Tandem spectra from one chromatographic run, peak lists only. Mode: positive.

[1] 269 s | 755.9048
mass_to_charge: [229.1519, 550.2812, 437.2054, 745.4160, 607.2996, 169.1321, 551.2828, 608.3152, 530.2894, 755.9055, 263.1333, 744.9090, 302.1541, 438.2020, 687.4177, 522.3010, 686.4111, 129.1028]
intensity: [100, 41, 34, 18, 17, 14, 12, 12, 12, 11, 11, 10, 10, 9, 9, 8, 8, 7]

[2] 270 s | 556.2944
mass_to_charge: [173.1268, 201.1219, 383.2242, 229.1524, 300.1892, 263.1361, 174.1328, 185.1666, 120.0814, 360.1957, 230.1589, 384.2248, 353.2417, 255.1666, 202.1237, 496.9362, 534.2573, 337.2169]
intensity: [100, 36, 35, 30, 14, 12, 9, 8, 7, 7, 7, 7, 6, 6, 6, 5, 5, 5]

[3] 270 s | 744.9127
mass_to_charge: [229.1518, 437.1990, 550.2847, 409.2036, 438.2063, 607.3011, 230.1566, 169.1314, 338.1321, 551.2881, 530.2864, 686.3926, 310.2094, 687.3976, 608.3026, 439.2045, 624.8771, 197.1228]
intensity: [100, 51, 23, 16, 13, 11, 10, 9, 8, 6, 5, 5, 5, 4, 4, 4, 3, 3]

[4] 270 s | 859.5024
mass_to_charge: [859.5045, 258.1064, 441.3043, 231.1664, 647.3021, 567.3057, 550.2956, 230.1105, 437.1991, 549.3013, 409.2041, 648.3120, 211.1405, 442.3115, 324.2260, 326.1628, 742.4392, 229.1521]
intensity: [100, 48, 43, 31, 26, 23, 20, 19, 13, 12, 12, 12, 12, 11, 10, 10, 10, 9]

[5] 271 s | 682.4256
mass_to_charge: [229.1509, 231.1693, 213.1562, 211.1373, 217.0915, 230.1507, 201.1229, 232.1697, 316.1487, 183.1475, 441.3004, 270.1870, 623.8796, 417.2014, 445.1928, 116.0733, 185.1677, 263.1360]
intensity: [100, 30, 18, 14, 11, 11, 10, 9, 9, 9, 9, 8, 7, 7, 7, 7, 6, 6]

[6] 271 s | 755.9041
mass_to_charge: [229.1532, 437.2060, 230.1499, 550.2806, 607.3128, 302.1528, 136.0731, 338.1392, 755.9048, 84.0447, 438.2091, 686.3932, 169.1311, 530.2869, 531.2975, 371.1967, 263.1350, 295.1424]
intensity: [100, 57, 22, 20, 19, 15, 15, 13, 12, 12, 12, 12, 11, 11, 11, 11, 10, 7]

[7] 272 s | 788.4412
mass_to_charge: [229.1527, 215.1389, 187.1404, 230.1556, 316.1816, 788.4349, 431.2173, 530.2737, 439.2924, 263.1311, 231.1587]
intensity: [100, 15, 11, 9, 8, 7, 4, 4, 4, 3, 3]

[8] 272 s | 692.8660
mass_to_charge: [295.1410, 394.2089, 267.1461, 120.0796, 465.2467, 245.1107, 296.1429, 395.2092, 318.1821, 204.1315, 466.2556, 229.1492, 297.1371, 171.1118, 437.2530, 583.3134, 86.0981, 358.1866]
intensity: [100, 67, 60, 27, 27, 23, 17, 17, 13, 9, 8, 8, 7, 7, 6, 6, 6, 6]

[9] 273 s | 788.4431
mass_to_charge: [229.1536, 187.1431, 215.1379, 230.1556, 788.4450, 316.1834, 431.2128, 439.2905, 530.2792, 689.4363, 512.2732]
intensity: [100, 14, 14, 11, 7, 5, 5, 4, 4, 4, 3]

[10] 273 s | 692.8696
mass_to_charge: [245.1103, 295.1414, 394.2102, 267.1465, 465.2513, 583.3177, 296.1439, 200.1376, 120.0781, 229.1504, 228.1320, 342.1797, 246.1195, 86.0939, 466.2563, 318.1748, 584.3321, 268.1516]
intensity: [100, 92, 27, 26, 20, 19, 18, 18, 14, 13, 11, 11, 9, 9, 7, 6, 6, 6]

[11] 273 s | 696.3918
mass_to_charge: [245.1116, 200.1373, 583.3214, 228.1302, 246.1151, 295.1425, 584.3192, 342.1788, 267.1483, 455.2619, 394.2146, 472.2892, 229.1486, 120.0794, 465.2538, 343.1843, 682.3928, 217.1341]
intensity: [100, 30, 22, 12, 12, 10, 9, 9, 8, 8, 7, 5, 5, 5, 4, 4, 3, 3]

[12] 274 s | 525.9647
mass_to_charge: [187.1415, 229.1534, 215.1401, 230.1573, 188.1463, 211.1472, 183.1491, 216.1376, 231.1611, 169.1339, 110.0700, 223.1607, 376.1911, 523.3437, 316.1736, 171.0709, 217.1440, 217.0769]
intensity: [100, 62, 16, 12, 12, 9, 7, 6, 6, 5, 4, 4, 4, 4, 4, 4, 4, 4]

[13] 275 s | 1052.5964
mass_to_charge: [245.1094, 827.4269, 926.5018, 588.2950, 829.4299, 828.4319, 373.1683, 209.0828, 344.1740, 969.0582, 583.3201, 927.4906, 355.1540, 584.3232, 246.1091, 1050.0719, 322.1444, 1044.0880]
intensity: [100, 36, 11, 10, 8, 8, 7, 7, 7, 7, 6, 6, 6, 6, 6, 6, 6, 5]

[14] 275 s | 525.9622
mass_to_charge: [229.1538, 187.1410, 344.1833, 215.1381, 120.0787, 183.1492, 227.1004, 230.1553, 267.1473, 437.2379, 245.1294, 345.1815, 392.2001, 295.1374, 188.1498, 121.0831, 187.1068, 152.1069]
intensity: [100, 98, 28, 20, 18, 16, 12, 12, 11, 11, 11, 10, 9, 9, 8, 8, 8, 7]

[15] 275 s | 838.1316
mass_to_charge: [245.1107, 653.3539, 246.1148, 583.3190, 827.4283, 654.3666, 635.3398, 342.1799, 455.2634, 453.2449, 624.3635, 725.4355, 229.1516, 638.3461, 555.3135, 373.1666, 355.1628, 230.1121]
intensity: [100, 27, 19, 18, 10, 8, 7, 7, 7, 6, 5, 5, 5, 5, 4, 4, 4, 4]

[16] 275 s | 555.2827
mass_to_charge: [120.0793, 223.1048, 219.1478, 227.1015, 217.1321, 326.1704, 247.1425, 121.0814, 471.2237, 245.1273, 548.2682, 199.1059, 316.1677, 327.1709, 318.1776, 322.1713, 473.2322, 224.1112]
intensity: [100, 67, 36, 35, 27, 24, 21, 17, 16, 16, 13, 10, 9, 9, 8, 7, 7, 7]

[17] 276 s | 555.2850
mass_to_charge: [120.0794, 223.1054, 247.1427, 219.1466, 227.0992, 326.1682, 245.1257, 471.2230, 318.1768, 121.0811, 224.1127, 169.0947, 472.2197, 217.1321, 298.1699, 473.2428, 548.2725, 199.1039]
intensity: [100, 92, 46, 43, 38, 38, 23, 20, 18, 17, 14, 12, 12, 11, 10, 10, 9, 9]

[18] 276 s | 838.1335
mass_to_charge: [245.1110, 653.3634, 583.3269, 654.3747, 246.1136, 624.3751, 584.3147, 455.2693, 827.4319, 828.4233, 373.1650, 636.3417, 356.1434, 635.3568, 200.1367, 625.3943, 683.3940, 638.3295]
intensity: [100, 17, 14, 10, 9, 6, 6, 5, 5, 5, 5, 3, 3, 3, 3, 3, 3, 3]

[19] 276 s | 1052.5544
mass_to_charge: [588.3036, 245.1113, 1052.5441, 344.1800, 589.3081, 659.3416, 709.3777, 827.4355, 465.2469, 583.3240, 828.4294, 710.3650, 322.1440, 246.1154, 394.2117, 345.1793, 200.1385, 590.3061]
intensity: [100, 57, 43, 43, 28, 21, 18, 14, 13, 13, 9, 9, 8, 7, 7, 7, 6, 6]

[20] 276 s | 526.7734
mass_to_charge: [344.1763, 267.1445, 227.0996, 229.1499, 187.1408, 120.0776, 295.1404, 199.1056, 245.1260, 394.2067, 217.1286, 228.1005, 491.2523, 326.1636, 316.1571, 229.1137, 465.2456, 215.1310]
intensity: [100, 80, 77, 76, 74, 60, 57, 43, 41, 35, 26, 16, 16, 15, 15, 15, 15, 14]

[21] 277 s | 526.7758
mass_to_charge: [344.1805, 267.1472, 120.0784, 295.1439, 227.1004, 229.1168, 187.1408, 394.2088, 229.1561, 199.1068, 169.0937, 268.1522, 245.1284, 118.0867, 215.1426, 465.2497, 247.1278, 392.1953]
intensity: [100, 72, 66, 63, 63, 42, 41, 32, 31, 30, 28, 24, 23, 23, 22, 22, 20, 19]

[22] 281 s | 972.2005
mass_to_charge: [653.3605, 647.2968, 322.1423, 654.3688, 583.3153, 648.3143, 453.2426, 473.2137, 635.3507, 230.1149, 615.3174, 775.3605, 725.4105, 296.2029, 540.2719, 324.1509, 972.2037, 960.5361]
intensity: [100, 37, 31, 31, 26, 16, 13, 11, 11, 10, 10, 9, 9, 8, 8, 8, 8, 7]

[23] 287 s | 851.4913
mass_to_charge: [231.1701, 441.3023, 550.2881, 437.1996, 324.2289, 232.1757, 438.2007, 607.3067, 228.1336, 442.3008, 409.2077, 296.2314, 338.1351, 200.1371, 310.2124, 851.4932, 609.3217, 455.2545]
intensity: [100, 63, 33, 32, 30, 23, 19, 16, 15, 14, 14, 14, 13, 13, 12, 11, 11, 11]

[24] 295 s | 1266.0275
mass_to_charge: [245.1125, 827.4273, 246.1170, 828.4319, 583.3192, 486.2570, 707.3937, 1266.0273, 373.1870, 613.3584, 627.3013, 1218.4355, 1134.6219, 1235.9587, 1086.4734, 247.1135, 638.3626, 926.5224]
intensity: [100, 31, 14, 13, 10, 10, 8, 8, 5, 5, 5, 5, 4, 4, 4, 4, 4, 4]

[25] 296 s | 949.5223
mass_to_charge: [245.1105, 246.1098, 583.3193, 463.2504, 827.4291, 373.1635, 516.8265, 584.3084, 340.1605, 448.2865, 707.3753, 612.3571, 217.1220, 546.8003, 828.4337, 456.2847, 342.1560, 455.2539]
intensity: [100, 18, 18, 10, 10, 10, 6, 5, 5, 4, 4, 4, 4, 4, 4, 4, 4, 4]

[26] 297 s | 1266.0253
mass_to_charge: [245.1122, 827.4296, 583.3235, 1266.0292, 246.1144, 373.1781, 828.4393, 828.4072, 926.4875, 584.3184, 374.1692, 1221.6953, 829.4398]
intensity: [100, 18, 11, 11, 10, 8, 6, 4, 4, 4, 4, 3, 3]

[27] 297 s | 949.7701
mass_to_charge: [245.1141, 246.1183, 583.3249, 584.3326, 828.4366, 585.3323, 340.1597, 827.4254, 309.2107, 247.1216, 463.2601, 682.4045, 626.0370, 395.2684, 926.4924, 300.1880, 638.3550, 210.1222]
intensity: [100, 28, 22, 15, 8, 8, 6, 6, 5, 5, 4, 4, 4, 4, 4, 3, 3, 3]

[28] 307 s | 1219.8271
mass_to_charge: [813.5445, 389.2654, 814.5478, 353.2444, 390.2681, 815.5499, 371.2545, 795.5364, 407.2751, 354.2480, 796.5388, 335.2335]
intensity: [100, 62, 54, 25, 17, 15, 12, 10, 8, 6, 5, 4]

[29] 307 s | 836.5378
mass_to_charge: [429.2589, 430.2620, 447.2698, 448.2727, 431.2664, 353.2441, 389.2667, 836.5344]
intensity: [100, 30, 30, 8, 5, 4, 4, 3]

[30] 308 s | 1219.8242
mass_to_charge: [813.5503, 389.2672, 814.5536, 353.2458, 390.2703, 815.5558, 371.2568, 407.2791, 795.5406, 354.2503, 796.5406, 335.2359, 372.2595]
intensity: [100, 69, 54, 29, 18, 16, 13, 10, 9, 7, 7, 4, 3]

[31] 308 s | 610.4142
mass_to_charge: [353.2445, 389.2657, 371.2574, 335.2346, 354.2475, 390.2701, 271.1702, 372.2581, 245.1509, 317.2238, 336.2392, 355.2503, 253.1573, 391.2716]
intensity: [100, 58, 55, 31, 29, 20, 16, 14, 13, 5, 5, 5, 4, 3]

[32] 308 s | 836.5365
mass_to_charge: [429.2582, 430.2612, 447.2701, 448.2724, 431.2663, 353.2446, 354.2489]
intensity: [100, 31, 28, 9, 5, 4, 3]

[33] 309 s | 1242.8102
mass_to_charge: [835.5310, 836.5325, 429.2595, 424.3049, 425.3066, 837.5323, 426.3077, 447.2670, 430.2630, 814.5522, 831.5797, 815.5573, 832.5815, 389.2662, 390.2667, 813.5577, 427.3069, 830.5742]
intensity: [100, 58, 34, 31, 22, 19, 13, 11, 10, 9, 9, 7, 7, 5, 5, 3, 3, 3]

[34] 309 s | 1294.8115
mass_to_charge: [835.5312, 836.5333, 837.5375, 888.5372, 831.5769, 429.2575, 830.5767, 424.3018, 832.5818, 425.3042, 893.4793, 813.5506, 889.5386]
intensity: [100, 48, 14, 10, 10, 9, 9, 9, 6, 5, 5, 4, 3]

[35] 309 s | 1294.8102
mass_to_charge: [835.5272, 836.5285, 837.5353, 893.4863, 429.2567, 888.5327, 831.5681, 830.5698, 424.2965, 889.5319, 487.2128, 890.5384, 425.3051, 814.5540, 838.5339, 447.2691, 813.5507]
intensity: [100, 58, 17, 11, 11, 10, 10, 8, 7, 6, 4, 4, 4, 3, 3, 3, 3]

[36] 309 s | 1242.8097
mass_to_charge: [835.5359, 836.5360, 429.2601, 424.3055, 425.3082, 430.2635, 837.5431, 447.2678, 426.3116, 814.5456, 831.5870, 390.2648, 832.5837, 830.5700, 815.5594, 407.2738, 354.2507, 813.5461]
intensity: [100, 69, 62, 36, 22, 22, 14, 14, 12, 8, 7, 7, 6, 6, 5, 5, 4, 4]

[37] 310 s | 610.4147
mass_to_charge: [353.2433, 389.2682, 371.2566, 354.2488, 335.2361, 372.2617, 390.2666, 245.1501, 271.1727, 390.2943, 408.2871, 287.1910, 309.1364, 337.2421, 272.1717, 373.2765, 89.0587, 155.0705]
intensity: [100, 53, 45, 32, 30, 23, 21, 18, 17, 11, 8, 7, 7, 7, 7, 7, 7, 7]

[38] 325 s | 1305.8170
mass_to_charge: [897.5240, 839.5652, 840.5633, 489.2393, 898.5272, 899.5244, 491.2315, 841.5699, 861.5490, 431.2742, 900.5315, 842.5726, 490.2364, 893.5824, 894.5461, 432.2819, 894.5915, 862.5586]
intensity: [100, 82, 78, 66, 50, 49, 31, 26, 16, 14, 13, 12, 11, 10, 8, 6, 6, 5]

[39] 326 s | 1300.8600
mass_to_charge: [839.5704, 840.5676, 841.5766, 897.5329, 892.5732, 489.2402, 432.2854, 894.5634, 431.2827]
intensity: [100, 50, 12, 10, 7, 7, 6, 5, 4]

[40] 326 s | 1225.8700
mass_to_charge: [817.5778, 818.5809, 373.2710, 819.5841, 355.2607, 799.5670, 374.2744, 391.2812, 800.5722, 356.2647]
intensity: [100, 55, 46, 15, 12, 11, 11, 7, 6, 3]

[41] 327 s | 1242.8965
mass_to_charge: [817.5828, 426.3205, 834.6085, 818.5864, 835.6110, 427.3228, 819.5892, 373.2721, 836.6146, 839.5641, 355.2619, 799.5731]
intensity: [100, 82, 52, 52, 28, 21, 13, 13, 8, 7, 4, 4]

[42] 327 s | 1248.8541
mass_to_charge: [839.5618, 840.5635, 431.2733, 426.3184, 818.5805, 819.5867, 427.3232, 841.5695, 817.5792, 835.6080, 820.5933, 432.2772, 373.2693, 836.6107, 428.3249, 837.6140, 374.2727, 834.6037]
intensity: [100, 54, 42, 37, 36, 27, 22, 17, 14, 13, 11, 10, 10, 10, 9, 7, 7, 7]

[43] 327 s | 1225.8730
mass_to_charge: [817.5851, 373.2730, 818.5880, 355.2632, 819.5912, 374.2767, 799.5743, 391.2833, 800.5773, 356.2662]
intensity: [100, 59, 52, 17, 15, 14, 13, 8, 7, 4]

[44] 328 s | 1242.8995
mass_to_charge: [817.5810, 426.3187, 834.6069, 818.5841, 835.6089, 427.3228, 373.2716, 819.5876, 836.6105, 839.5626, 428.3274, 799.5699, 391.2833, 355.2597, 374.2741]
intensity: [100, 92, 54, 52, 28, 24, 15, 13, 8, 6, 4, 4, 3, 3, 3]

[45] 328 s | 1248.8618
mass_to_charge: [839.5596, 840.5620, 431.2720, 426.3196, 818.5800, 427.3216, 819.5839, 841.5618, 835.6069, 817.5782, 373.2720, 428.3198, 432.2774, 836.6096, 820.5937, 374.2723, 837.6207, 834.6088]
intensity: [100, 52, 47, 34, 31, 29, 26, 17, 17, 15, 13, 11, 11, 10, 10, 6, 5, 5]

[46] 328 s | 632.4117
mass_to_charge: [355.2592, 373.2714, 374.2780, 356.2677, 465.2509, 431.2721, 223.0929, 437.2747, 632.4115, 432.2749, 428.7699, 483.2532, 338.2536, 466.2540, 623.9077, 213.1655, 221.1440, 313.2211]
intensity: [100, 41, 15, 13, 11, 7, 7, 7, 6, 5, 4, 4, 3, 3, 3, 3, 3, 3]

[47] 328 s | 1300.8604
mass_to_charge: [839.5692, 840.5692, 897.5245, 841.5767, 431.2730, 892.5649, 489.2327, 893.5743, 842.5764, 432.2843, 484.3335]
intensity: [100, 41, 13, 13, 12, 10, 8, 6, 4, 4, 4]

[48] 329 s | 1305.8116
mass_to_charge: [897.5189, 898.5218, 489.2320, 839.5601, 840.5654, 899.5240, 491.2312, 841.5768, 490.2347, 431.2767, 900.5242, 861.5377, 492.2382, 842.5680, 432.2838]
intensity: [100, 58, 45, 43, 42, 38, 20, 16, 13, 12, 10, 8, 5, 4, 3]

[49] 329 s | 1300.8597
mass_to_charge: [839.5654, 840.5663, 897.5272, 489.2291, 431.2774, 841.5764, 892.5753, 893.5570, 484.3292, 894.5660, 842.5661]
intensity: [100, 41, 19, 11, 10, 9, 7, 4, 4, 4, 3]

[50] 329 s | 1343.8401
mass_to_charge: [839.5607, 840.5682, 937.5250, 841.5811, 431.2808, 103.0114, 1152.0549, 839.4472, 842.5773, 1229.2397]
intensity: [100, 65, 11, 10, 7, 5, 5, 5, 5, 4]

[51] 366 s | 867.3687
mass_to_charge: [453.1637, 454.1692, 437.1880, 438.1923, 457.1931, 99.0456, 113.0574, 411.1981, 131.0623, 119.0854, 687.3099, 852.1576, 415.2177, 417.2465, 419.1853, 137.0573, 455.1989, 578.3013]
intensity: [100, 48, 24, 12, 12, 9, 7, 7, 6, 6, 5, 5, 5, 5, 5, 5, 5, 5]

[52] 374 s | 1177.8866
mass_to_charge: [785.5886, 357.2764, 786.5914, 375.2873, 358.2800, 787.5949, 376.2903, 767.5781, 393.2969, 768.5814, 359.2830]
intensity: [100, 91, 55, 44, 24, 15, 11, 10, 6, 6, 3]

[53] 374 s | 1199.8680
mass_to_charge: [415.2770, 807.5671, 808.5696, 416.2807, 809.5720, 433.2873, 434.2917]
intensity: [100, 96, 54, 27, 15, 15, 4]

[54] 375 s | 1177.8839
mass_to_charge: [785.5871, 357.2740, 786.5901, 375.2847, 358.2775, 787.5933, 767.5763, 376.2880, 768.5806, 393.2953]
intensity: [100, 77, 67, 39, 20, 18, 11, 10, 7, 6]

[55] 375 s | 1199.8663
mass_to_charge: [807.5723, 415.2794, 808.5759, 416.2828, 433.2906, 809.5800, 434.2931, 417.2851]
intensity: [100, 95, 57, 25, 15, 15, 4, 3]

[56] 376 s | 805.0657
mass_to_charge: [415.2791, 433.2913, 416.2831, 357.2764, 410.3251, 375.2892, 358.2777, 608.4183]
intensity: [100, 18, 17, 11, 6, 4, 3, 3]

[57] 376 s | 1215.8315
mass_to_charge: [823.5397, 824.5412, 431.2509, 825.5422, 432.2567, 1215.8247, 826.5438]
intensity: [100, 44, 25, 12, 11, 4, 3]

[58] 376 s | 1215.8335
mass_to_charge: [823.5363, 824.5405, 431.2524, 825.5390, 432.2560, 433.2495, 826.5612]
intensity: [100, 49, 35, 17, 9, 3, 3]

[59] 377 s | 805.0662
mass_to_charge: [415.2794, 416.2827, 433.2903, 357.2766, 410.3247, 358.2784, 375.2839]
intensity: [100, 18, 17, 8, 6, 3, 3]

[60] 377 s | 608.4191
mass_to_charge: [357.2736, 358.2798, 359.2908, 449.2557, 467.2640, 599.9258, 163.1467, 412.2691, 201.1131, 608.4157, 218.1366, 215.1800, 340.2683, 339.2634, 221.1173, 259.1469, 249.1774]
intensity: [100, 34, 5, 5, 5, 5, 4, 4, 4, 4, 4, 4, 4, 4, 3, 3, 3]

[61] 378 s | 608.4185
mass_to_charge: [357.2755, 358.2773, 199.0931, 449.2536, 249.1911, 599.9095, 221.1524, 229.1952, 183.0978, 167.1052, 339.2716, 141.0546, 450.2714, 231.1321, 121.0574, 219.0653, 359.2861, 135.1133]
intensity: [100, 34, 8, 8, 5, 5, 5, 5, 5, 5, 5, 4, 4, 4, 4, 4, 3, 3]

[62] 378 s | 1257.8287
mass_to_charge: [473.2383, 475.2368, 474.2399, 865.5321, 866.5347, 476.2385, 867.5298, 868.5328]
intensity: [100, 29, 23, 23, 16, 7, 7, 3]

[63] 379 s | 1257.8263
mass_to_charge: [473.2369, 475.2376, 474.2451, 865.5261, 866.5376, 867.5362, 476.2375, 471.2219]
intensity: [100, 28, 27, 21, 12, 7, 6, 4]

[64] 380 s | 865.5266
mass_to_charge: [473.2411, 475.2365, 474.2412, 471.2249, 476.2353, 295.1382, 435.2504, 505.2404, 157.0856, 357.2755, 584.3538, 477.2803, 337.2176, 469.2309, 478.3319, 195.0965, 392.1766, 549.2596]
intensity: [100, 35, 31, 19, 8, 8, 7, 7, 7, 6, 6, 6, 6, 6, 6, 5, 5, 5]

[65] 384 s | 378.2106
mass_to_charge: [149.0582, 105.0316, 255.0289, 127.0711, 149.1334, 119.0861, 123.1181, 111.0787, 147.1204, 217.1862, 144.0706, 110.1018, 91.0517, 329.0295, 117.0668, 185.1279, 105.0711, 97.0606]
intensity: [100, 27, 9, 8, 7, 7, 7, 7, 7, 7, 6, 6, 6, 6, 6, 6, 6, 5]

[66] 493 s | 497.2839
mass_to_charge: [497.2829, 193.0794, 251.1260, 123.0406, 97.0663, 351.1836, 191.0998, 249.1084, 185.0088, 295.1208, 294.1807, 381.2830, 206.0839, 179.0676, 258.2904, 165.1595, 291.1581, 151.0748]
intensity: [100, 11, 10, 10, 8, 8, 7, 7, 7, 7, 6, 6, 6, 6, 6, 6, 6, 5]

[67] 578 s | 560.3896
mass_to_charge: [560.3887, 388.2481, 236.1250, 448.2638, 500.3779, 254.1359, 197.0782, 305.1745, 137.0548, 178.1218, 255.1173, 252.1261, 276.1159, 501.3671, 208.1290, 498.3571, 163.1053, 107.0508]
intensity: [100, 57, 39, 24, 24, 23, 18, 17, 15, 12, 12, 11, 11, 11, 11, 9, 9, 9]

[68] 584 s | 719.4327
mass_to_charge: [329.1543, 184.0731, 327.1366, 197.0784, 181.0803, 255.1210, 330.1539, 327.1759, 413.2664, 137.0560, 179.0662, 325.1606, 191.1033, 198.0748, 123.0389, 253.1101, 183.0561, 211.0970]
intensity: [100, 33, 21, 17, 16, 13, 13, 12, 11, 11, 9, 9, 9, 8, 8, 7, 7, 6]

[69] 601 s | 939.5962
mass_to_charge: [939.5988, 528.3022, 638.2979, 437.2095, 397.1856, 457.1967, 333.1704, 527.3067, 637.3007, 936.6483, 641.4416, 751.4180, 198.0880, 129.0459, 219.1698, 473.2361, 640.2950, 253.0970]
intensity: [100, 12, 9, 7, 6, 6, 6, 6, 6, 5, 5, 5, 5, 4, 4, 4, 4, 4]

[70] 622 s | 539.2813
mass_to_charge: [282.2774, 283.2805, 137.0587, 279.1158, 193.0816, 281.2970, 235.1279, 195.1006, 255.1218, 109.0969, 221.1120, 207.0559, 295.1139, 209.0736, 377.2317, 121.0639, 181.0813, 265.1368]
intensity: [100, 32, 25, 24, 20, 20, 17, 15, 14, 13, 12, 10, 9, 9, 9, 8, 8, 8]

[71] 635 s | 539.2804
mass_to_charge: [282.2777, 193.0837, 283.2841, 281.2968, 299.3024, 137.0568, 195.0965, 279.1195, 179.0679, 181.0835, 233.1112, 221.1129, 109.1007, 293.1728, 307.1164, 293.1353, 279.1554, 135.0794]
intensity: [100, 15, 15, 12, 11, 7, 7, 7, 6, 6, 6, 5, 5, 5, 5, 5, 4, 4]

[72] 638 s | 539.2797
mass_to_charge: [282.2770, 281.2919, 299.2979, 193.0809, 123.0404, 181.0841, 251.0879, 194.0850, 195.0958, 279.1191, 300.3014, 311.1539, 151.0731, 283.2725, 237.1088, 283.2991, 221.1152, 97.0976]
intensity: [100, 22, 14, 13, 11, 9, 9, 9, 8, 8, 8, 8, 7, 7, 7, 6, 6, 6]

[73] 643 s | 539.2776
mass_to_charge: [282.2778, 299.3032, 181.0840, 253.0986, 281.1304, 223.0953, 197.0767, 281.2888, 283.2753, 138.0641, 123.0402, 207.0998, 237.1062, 265.1102, 193.0831, 177.1256, 221.1163, 339.1623]
intensity: [100, 24, 23, 20, 16, 15, 14, 14, 14, 13, 13, 12, 12, 11, 10, 10, 10, 9]

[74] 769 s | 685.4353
mass_to_charge: [685.4340, 137.0525, 311.1473, 295.1533, 181.0807, 337.1630, 381.1519, 329.1571, 165.0863, 164.0760, 237.1060, 123.0399, 209.0816, 475.2161, 279.1224, 337.1324, 309.1291, 309.1591]
intensity: [100, 11, 9, 8, 7, 6, 5, 5, 5, 5, 5, 4, 4, 4, 4, 4, 4, 4]

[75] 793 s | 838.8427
mass_to_charge: [226.9508, 362.9279, 430.9178, 498.9003, 566.8965, 158.9650, 294.9366, 780.5751, 362.3190, 489.9636, 666.6902, 525.8313, 327.0031, 556.8884, 148.0920, 184.0768, 135.1164, 702.8692]
intensity: [100, 44, 40, 17, 14, 8, 6, 6, 6, 5, 5, 5, 5, 5, 5, 4, 4, 4]

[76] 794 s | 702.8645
mass_to_charge: [226.9501, 430.9120, 158.9641, 294.9362, 362.9254, 563.4907, 227.9546, 363.9213, 279.1129, 238.9528, 191.0247, 200.9513, 179.9724, 264.9240, 160.9684, 700.6200, 286.1223, 366.2260]
intensity: [100, 20, 18, 13, 12, 6, 5, 4, 4, 4, 4, 4, 4, 3, 3, 3, 3, 3]

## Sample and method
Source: Mus musculus
Mass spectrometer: maXis
Study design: Fecal cultures were incubated with microbially conjugated bile acids (amino acid conjugates of Gly, Ile, Leu, Phe, Tyr) at three concentrations. Blanks, extraction blanks, no-sample wells and unexposed fecal samples serve as controls.
Preparation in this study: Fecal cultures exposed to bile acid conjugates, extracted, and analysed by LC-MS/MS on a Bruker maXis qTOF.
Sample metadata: dose: 5 uM; method: LC-MS maXis; treatment: Leu-conjugated bile acid; material: fecal culture
Title: Fecul Cultures with Microbially Conjugated Bile Acids
MassIVE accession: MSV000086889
